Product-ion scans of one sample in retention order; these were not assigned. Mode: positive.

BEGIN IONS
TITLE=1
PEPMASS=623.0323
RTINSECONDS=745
269.938 56
287.947 61
289.941 69
290.926 43
309.951 48
331.952 124
351.960 92
353.956 51
373.965 48
393.969 230
395.967 50
413.973 155
415.974 129
455.985 241
457.979 63
475.995 241
477.990 381
540.004 999
541.008 111
558.015 278
559.019 44
623.030 989
END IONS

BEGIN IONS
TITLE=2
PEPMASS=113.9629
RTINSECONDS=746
100.960 480
103.941 361
104.950 999
107.061 598
108.062 302
END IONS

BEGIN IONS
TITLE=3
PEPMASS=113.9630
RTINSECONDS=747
99.951 999
100.951 368
107.059 527
110.094 551
END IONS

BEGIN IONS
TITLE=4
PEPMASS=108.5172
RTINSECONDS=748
97.953 496
99.947 999
END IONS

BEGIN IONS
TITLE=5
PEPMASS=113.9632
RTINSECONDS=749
98.965 596
99.945 568
100.955 458
104.939 440
108.064 999
END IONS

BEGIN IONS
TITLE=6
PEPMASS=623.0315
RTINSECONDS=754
269.939 53
287.948 51
289.945 70
290.929 48
291.941 51
329.959 43
331.955 138
351.961 94
353.958 47
393.972 248
395.967 41
413.977 120
415.973 139
455.988 210
457.984 70
475.993 260
477.989 396
478.988 47
540.006 999
541.008 123
558.017 319
623.032 863
END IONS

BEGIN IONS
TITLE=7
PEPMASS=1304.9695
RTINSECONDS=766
328.894 78
394.952 84
582.012 133
602.013 86
617.934 142
622.027 141
637.951 83
663.948 71
683.943 749
684.949 91
685.953 191
693.949 85
701.868 170
701.954 999
702.962 203
703.866 110
703.963 389
711.970 175
712.952 75
713.951 82
724.952 78
826.669 76
END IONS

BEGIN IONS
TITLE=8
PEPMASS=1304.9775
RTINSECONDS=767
380.906 56
477.981 57
539.993 71
560.997 52
582.010 206
602.017 77
603.029 77
622.027 214
637.940 71
663.940 53
681.947 211
683.953 354
684.941 108
685.952 168
686.958 47
701.959 999
702.949 101
703.962 343
704.964 55
711.950 328
713.956 84
1086.204 50
END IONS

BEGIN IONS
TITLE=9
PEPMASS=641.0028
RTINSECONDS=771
176.913 180
266.894 196
277.947 213
289.952 184
316.810 192
331.955 209
344.919 201
362.848 263
420.792 196
448.389 226
452.185 205
499.748 209
508.704 451
517.125 230
520.667 192
530.165 330
585.165 259
601.988 694
602.020 999
603.011 309
622.019 318
637.943 410
END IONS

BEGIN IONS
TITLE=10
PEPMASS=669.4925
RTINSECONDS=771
202.885 56
264.915 58
285.930 43
305.994 39
357.053 51
359.046 53
393.965 47
462.665 55
480.920 39
523.827 41
539.779 50
539.963 70
540.020 67
550.716 46
561.126 56
602.020 150
620.785 45
622.006 999
622.068 374
623.010 154
624.013 56
649.487 40
END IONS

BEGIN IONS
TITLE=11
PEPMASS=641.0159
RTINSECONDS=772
160.076 304
170.951 370
187.973 216
211.967 216
250.930 273
319.931 260
323.016 330
340.877 246
345.172 251
407.976 282
437.933 277
484.836 211
517.998 238
528.714 348
534.302 224
573.246 220
595.805 233
602.031 999
603.039 229
604.045 216
622.021 246
641.017 312
END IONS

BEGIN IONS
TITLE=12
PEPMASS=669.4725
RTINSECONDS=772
172.902 43
246.032 45
248.922 43
289.932 57
310.929 46
331.959 52
333.947 63
362.284 44
393.967 50
402.814 49
413.970 54
455.964 65
504.030 65
537.986 57
540.000 114
540.996 84
558.012 48
602.000 85
602.044 97
622.018 999
623.010 236
624.026 92
END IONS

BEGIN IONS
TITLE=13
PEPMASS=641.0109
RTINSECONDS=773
186.959 258
220.913 228
309.928 225
313.932 180
344.962 221
363.251 176
397.869 198
417.055 187
455.996 213
463.249 165
487.735 232
488.988 367
508.343 273
508.810 187
511.167 172
522.047 273
557.853 165
574.480 176
602.013 846
602.042 999
603.028 457
622.046 378
END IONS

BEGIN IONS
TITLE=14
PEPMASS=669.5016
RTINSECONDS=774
253.909 30
508.892 35
540.000 35
602.016 107
622.026 999
623.027 197
644.098 34
660.707 31
END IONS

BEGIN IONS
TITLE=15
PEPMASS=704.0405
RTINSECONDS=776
95.008 77
206.931 76
269.996 54
290.911 56
367.051 67
392.919 59
447.886 74
486.259 68
515.942 53
543.194 62
551.713 68
576.995 55
595.948 78
602.013 133
622.034 140
643.932 58
644.008 999
645.020 210
646.006 63
679.981 64
680.008 82
685.976 82
END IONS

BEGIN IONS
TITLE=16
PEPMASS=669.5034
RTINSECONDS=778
116.996 42
149.947 48
284.933 82
300.073 46
356.952 41
384.997 73
409.996 42
520.013 48
540.017 54
541.008 91
567.320 53
570.508 67
577.695 48
577.788 46
598.481 49
602.019 181
611.662 42
622.023 999
623.027 291
624.035 71
648.046 40
648.978 46
END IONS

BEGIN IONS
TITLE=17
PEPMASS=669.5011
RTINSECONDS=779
289.940 116
332.969 49
351.948 53
361.869 61
370.847 50
399.805 51
455.991 108
456.743 64
457.995 57
462.811 49
474.184 72
478.001 105
493.915 51
496.758 53
501.915 62
539.989 138
545.060 98
602.041 139
619.945 52
622.027 999
623.004 116
649.478 59
END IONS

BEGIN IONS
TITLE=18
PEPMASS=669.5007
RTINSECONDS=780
163.097 39
167.056 51
288.944 41
326.961 41
338.913 52
478.006 113
481.400 44
540.008 213
553.325 47
565.861 46
582.016 81
602.036 109
603.008 41
606.674 64
608.227 47
622.031 999
623.039 261
624.017 55
624.059 50
641.009 46
649.499 47
651.965 41
END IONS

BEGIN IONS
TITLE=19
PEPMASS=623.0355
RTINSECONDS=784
269.936 56
287.948 42
289.943 71
329.958 40
331.951 120
333.948 48
351.958 98
353.954 61
373.962 56
393.968 250
395.964 57
413.973 153
415.971 134
455.985 216
457.983 67
475.991 249
477.987 407
478.980 42
540.003 999
541.006 102
558.013 351
623.028 745
END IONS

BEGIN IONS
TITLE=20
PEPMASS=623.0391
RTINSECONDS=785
269.942 65
287.957 69
289.952 86
290.936 65
329.966 52
331.962 139
333.958 52
351.969 121
373.976 62
393.981 302
395.976 61
413.987 180
415.982 179
455.999 257
457.993 69
476.007 277
477.999 422
479.003 58
540.019 999
541.019 112
558.029 336
623.047 795
END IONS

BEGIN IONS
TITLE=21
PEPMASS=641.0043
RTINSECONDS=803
300.978 195
432.845 179
441.228 117
442.782 125
455.972 153
505.121 122
528.255 143
540.008 205
541.919 114
562.038 130
602.025 999
603.022 202
604.027 132
634.768 132
END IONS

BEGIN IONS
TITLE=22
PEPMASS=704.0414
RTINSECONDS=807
265.999 59
281.058 55
329.026 44
349.028 57
366.860 77
414.838 52
422.985 50
437.976 54
442.788 44
562.033 86
582.019 99
602.023 269
644.012 999
645.006 85
646.006 53
END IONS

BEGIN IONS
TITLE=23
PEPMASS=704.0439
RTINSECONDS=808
440.994 46
443.157 80
444.033 65
459.986 49
476.978 51
507.806 71
539.990 69
582.022 52
582.685 55
591.945 57
602.031 224
622.019 68
644.016 999
644.951 48
645.005 175
END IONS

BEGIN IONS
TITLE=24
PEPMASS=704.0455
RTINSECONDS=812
162.010 58
178.997 59
316.753 74
320.901 53
420.887 63
442.271 51
473.262 66
504.855 57
557.865 74
582.033 95
602.021 208
622.024 98
643.013 59
644.010 999
645.017 72
655.978 52
END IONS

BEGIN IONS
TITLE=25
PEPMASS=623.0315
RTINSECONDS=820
287.947 45
289.942 72
290.927 66
291.937 44
329.957 46
331.954 141
351.960 93
353.961 48
373.964 42
393.970 218
413.977 151
415.972 143
455.986 203
457.981 61
475.992 262
477.988 393
478.986 56
540.005 999
541.005 126
558.015 331
559.021 42
623.030 826
END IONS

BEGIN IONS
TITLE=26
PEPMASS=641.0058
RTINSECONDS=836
163.024 109
286.937 106
444.912 120
455.984 244
477.989 155
539.989 124
602.015 999
603.021 175
603.051 197
621.006 111
622.009 162
641.014 109
END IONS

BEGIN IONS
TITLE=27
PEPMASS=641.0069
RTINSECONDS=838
229.973 221
277.050 157
280.972 285
290.977 163
345.035 221
352.003 147
366.949 170
393.978 170
476.985 141
480.825 157
496.042 237
516.059 166
540.045 160
548.066 157
602.029 999
603.001 176
603.050 259
END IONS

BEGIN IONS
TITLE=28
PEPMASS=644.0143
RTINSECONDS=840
125.974 95
133.967 87
149.919 133
187.047 69
210.013 95
287.960 83
378.984 96
396.988 64
414.107 68
425.988 76
429.911 68
455.969 88
457.003 64
539.988 67
541.973 67
561.990 96
582.003 82
586.780 83
602.013 153
602.040 126
604.082 78
644.007 999
END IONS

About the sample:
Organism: Actinomycetes
Preparation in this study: Actinomycete culture extracts (ethyl acetate, DCM/MeOH and other fractions); UltiMate 3000 UPLC with Bruker Maxis Q-TOF, ESI.
Study: T ISH SEVEN STRAIN MODELLING
